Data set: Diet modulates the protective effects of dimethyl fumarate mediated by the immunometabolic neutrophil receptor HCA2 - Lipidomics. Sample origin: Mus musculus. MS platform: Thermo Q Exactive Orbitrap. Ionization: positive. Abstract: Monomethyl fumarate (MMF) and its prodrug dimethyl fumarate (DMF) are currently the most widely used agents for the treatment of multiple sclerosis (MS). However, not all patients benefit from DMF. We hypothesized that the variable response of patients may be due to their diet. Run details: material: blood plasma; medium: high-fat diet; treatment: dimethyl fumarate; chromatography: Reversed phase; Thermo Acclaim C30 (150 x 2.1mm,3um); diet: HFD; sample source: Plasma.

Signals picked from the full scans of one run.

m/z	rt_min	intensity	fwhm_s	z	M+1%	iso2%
752.673	19.23	1.8e5	17	-	-	-
912.763	19.28	3.5e6	16	1	65	-
917.717	19.28	2.1e6	7	-	-	-
571.470	19.28	1.9e6	27	1	51	-
886.747	19.28	1.8e6	19	1	51	-
890.671	19.28	1.2e6	9	-	-	-
1724.389	19.28	8.3e5	9	-	-	-
863.650	19.28	5.4e5	19	1	57	-
735.567	19.28	4.1e5	16	-	-	-
853.716	19.28	3.1e5	9	-	-	-
1850.441	19.33	4.5e6	13	1	124	-
956.765	19.33	1.2e6	21	1	87	-
912.714	19.33	6.1e5	19	-	-	-
597.486	19.36	6.2e6	33	-	-	-
969.831	19.36	1.6e6	13	1	43	-
986.788	19.40	1.1e7	13	1	56	27
647.501	19.40	7.8e6	10	1	47	-
1017.711	19.40	6.7e6	13	1	86	31
985.792	19.40	6.1e6	10	-	-	-
1875.513	19.40	4.9e6	8	-	-	-
1153.683	19.40	3.4e6	13	1	67	19
1015.808	19.40	2.1e6	10	-	-	-
1034.699	19.40	1.5e6	10	-	-	-
1893.433	19.40	1.4e6	10	-	-	-
1167.699	19.40	1.2e6	10	-	-	-
1426.386	19.40	1.1e6	13	-	-	-
1769.452	19.40	1.1e6	13	1	43	-
1014.809	19.40	1.0e6	23	-	-	-
1085.698	19.40	9.9e5	10	-	-	-
830.722	19.40	9.4e5	31	1	65	-
1357.645	19.40	8.3e5	10	-	-	-
916.791	19.40	5.3e5	19	-	-	-
999.737	19.45	7.2e6	13	1	83	-
949.622	19.45	1.7e6	13	-	-	-
880.737	19.45	1.5e6	29	1	74	-
1221.668	19.45	1.5e6	13	1	83	-
1007.683	19.45	1.3e6	13	1	58	61
1289.659	19.45	9.6e5	10	1	81	-
1303.673	19.45	5.9e5	13	-	-	-
940.790	19.45	4.2e5	19	-	-	-
1800.424	19.49	5.3e6	11	1	127	-
1821.487	19.49	4.0e6	16	1	126	-
1795.467	19.49	1.8e6	21	1	123	-
847.677	19.54	8.9e6	10	1	55	-
1776.425	19.54	7.3e6	13	1	124	-
915.682	19.54	6.0e6	10	1	64	-
877.726	19.54	5.5e6	18	-	-	-
871.746	19.54	4.5e6	16	-	-	-
1750.409	19.54	3.8e6	7	1	112	-
369.350	19.54	2.6e6	13	1	32	-
936.775	19.54	2.3e6	10	1	53	-
889.667	19.54	1.8e6	25	-	-	-
879.733	19.54	1.5e6	18	-	-	-
1746.457	19.54	1.3e6	10	-	-	-
911.707	19.54	8.5e5	28	-	-	-
1771.473	19.59	1.9e6	10	1	128	-
711.566	19.59	1.2e6	18	-	-	-
1903.476	19.59	9.6e5	13	1	103	-
920.692	19.62	7.7e6	10	1	64	-
962.790	19.62	6.3e6	13	1	45	-
1852.455	19.62	4.9e6	13	1	129	-
1797.487	19.62	4.3e6	13	1	127	-
521.455	19.62	2.8e6	13	1	50	-
519.439	19.62	2.5e6	10	-	-	-
1847.502	19.62	2.4e6	13	1	123	-
1700.393	19.62	2.1e6	13	1	100	-
937.723	19.62	2.0e6	13	1	87	-
706.611	19.62	1.1e6	10	-	-	-
767.694	19.62	8.8e5	13	-	-	-
782.567	19.62	6.5e5	18	-	-	-
759.571	19.62	4.7e5	21	-	-	-
823.676	19.66	1.0e7	15	1	66	21
941.697	19.66	1.0e7	18	1	59	34
1020.799	19.66	8.4e6	13	1	75	-
1873.517	19.66	7.4e6	10	1	131	100
991.712	19.66	6.6e6	13	1	60	94
649.518	19.66	6.0e6	24	1	47	-
958.784	19.66	5.3e6	13	1	60	-
1012.806	19.66	4.5e6	10	-	-	-
906.753	19.66	4.5e6	26	1	61	-
1726.407	19.66	4.5e6	13	1	107	-
961.794	19.66	4.2e6	13	-	-	-
971.683	19.66	3.4e6	10	-	-	-
797.660	19.66	3.2e6	15	1	53	-
856.737	19.66	2.8e6	21	1	71	-
1928.488	19.66	2.5e6	10	-	-	-
1930.497	19.66	2.5e6	10	-	-	-
1129.685	19.66	2.2e6	13	-	-	-
673.517	19.66	2.1e6	10	1	43	-
1043.725	19.66	2.1e6	10	1	56	-
1721.454	19.66	1.6e6	16	1	157	-
1025.753	19.66	1.2e6	21	-	-	-
1197.673	19.66	1.1e6	10	-	-	-
1179.700	19.66	9.3e5	10	-	-	-
963.741	19.66	7.8e5	13	-	-	-
545.455	19.71	1.4e6	18	1	39	-
1650.379	19.71	9.6e5	15	-	-	-
1752.425	19.75	8.8e6	14	1	117	-
827.711	19.75	5.7e6	14	1	51	-
1747.469	19.75	4.3e6	14	1	122	-
